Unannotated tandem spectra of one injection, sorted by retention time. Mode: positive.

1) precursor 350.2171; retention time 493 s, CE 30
95.4088; 999
139.1138; 965
202.8890; 920
166.4684; 894
309.7681; 842
69.2284; 779
168.4406; 755

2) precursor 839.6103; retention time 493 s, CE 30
184.0731; 999
185.0762; 76
623.5088; 62
184.0524; 62

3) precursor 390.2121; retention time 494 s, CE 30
149.0231; 999
71.0856; 139
167.0341; 134
102.0011; 93
191.0934; 80

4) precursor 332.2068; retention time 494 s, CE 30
258.5535; 999
308.7367; 947
312.2240; 899
61.2225; 874
167.9215; 869
77.4376; 792

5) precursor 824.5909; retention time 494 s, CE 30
184.0731; 999
340.3218; 192
341.3243; 116
624.5030; 65
123.1171; 55
202.1083; 42

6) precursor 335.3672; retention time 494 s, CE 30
97.1013; 999
83.0854; 610
69.0697; 609
111.1163; 452
55.0542; 397
71.0854; 349
213.9921; 331
115.0761; 327

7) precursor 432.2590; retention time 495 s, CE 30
325.2587; 999
88.1120; 950
342.6907; 880
345.2351; 763
213.9328; 735
259.1813; 722
181.1081; 698

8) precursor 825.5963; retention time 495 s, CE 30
643.4686; 999
184.0730; 823
146.9815; 478
767.4597; 188
185.0770; 103
621.4885; 70
341.3251; 58
624.5057; 56
340.3231; 53

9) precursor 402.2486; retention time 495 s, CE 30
88.1120; 999
320.6340; 981
61.5500; 976
346.5075; 868
112.4368; 854
260.1508; 739

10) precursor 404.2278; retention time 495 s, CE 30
294.8242; 999
229.0045; 985
214.7910; 892
354.7605; 834

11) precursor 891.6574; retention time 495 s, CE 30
184.0735; 999
94.4616; 539
117.7934; 471
282.8574; 454

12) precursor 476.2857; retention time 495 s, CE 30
465.2473; 999
64.0087; 978
136.8794; 960
180.9711; 947
102.9090; 947
264.9104; 922

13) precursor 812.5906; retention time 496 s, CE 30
184.0732; 999
105.0334; 100
86.0968; 98

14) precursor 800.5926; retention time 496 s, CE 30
184.0732; 999
742.5383; 65
617.4589; 41

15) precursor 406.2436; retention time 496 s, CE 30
106.4264; 999
139.1285; 967
185.9485; 946
81.3414; 932

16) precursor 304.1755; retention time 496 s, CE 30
141.0203; 999
290.0715; 869
172.0326; 847
68.0552; 760

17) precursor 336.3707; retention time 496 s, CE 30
123.0805; 999
101.0597; 897
145.0005; 616
97.0640; 564
115.0744; 545
167.8860; 525

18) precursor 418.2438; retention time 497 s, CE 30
123.0792; 999
149.2252; 887
132.6947; 844
61.5462; 828
55.4554; 826

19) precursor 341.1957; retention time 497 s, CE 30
123.0799; 999
148.8367; 950
176.0720; 858
85.0504; 831

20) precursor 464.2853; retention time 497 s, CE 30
147.9066; 999
450.0544; 954
203.7031; 908
141.5069; 873

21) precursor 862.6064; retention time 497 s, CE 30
184.0733; 999

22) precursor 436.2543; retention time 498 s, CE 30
149.0229; 999
115.8778; 540

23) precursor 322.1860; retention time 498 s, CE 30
163.4584; 999
101.6876; 837
184.4095; 832
100.3943; 826
248.7862; 826
61.6751; 721

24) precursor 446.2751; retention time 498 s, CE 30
88.1121; 999
162.8488; 903
53.9872; 813
232.1427; 809
245.0186; 778

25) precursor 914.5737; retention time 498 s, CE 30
637.5144; 999
754.0392; 581
111.4375; 525
227.9585; 511
266.5467; 502

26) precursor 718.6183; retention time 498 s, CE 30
184.0732; 999
113.0596; 279
185.0780; 250
97.1015; 229
131.0705; 159
186.0783; 156
111.1172; 154
451.4850; 119
125.1335; 106
118.1179; 104
463.5278; 104

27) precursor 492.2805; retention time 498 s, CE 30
102.1278; 999
88.1125; 631
84.2176; 606
103.5971; 594
154.3301; 552
233.6441; 502

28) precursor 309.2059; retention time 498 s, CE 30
206.0767; 999
226.7945; 975
56.8886; 958
69.6201; 948
89.3185; 948
143.5228; 940
152.6118; 937

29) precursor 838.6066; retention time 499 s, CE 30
184.0732; 999
780.5540; 63

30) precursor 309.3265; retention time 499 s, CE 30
309.3293; 999
162.1438; 204
238.3876; 195
74.4468; 193
148.3257; 183

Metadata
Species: Caenorhabditis elegans
MS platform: Thermo Orbitrap ID-X Tribrid
This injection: time: day 1 adult; genotype: wild type; medium: NGM plates with OP50, 51 mM NaCl; material: whole worms (day 1 adults); method: positive mode lipidomics, C18; sample source: C.Elegans tissue
Study: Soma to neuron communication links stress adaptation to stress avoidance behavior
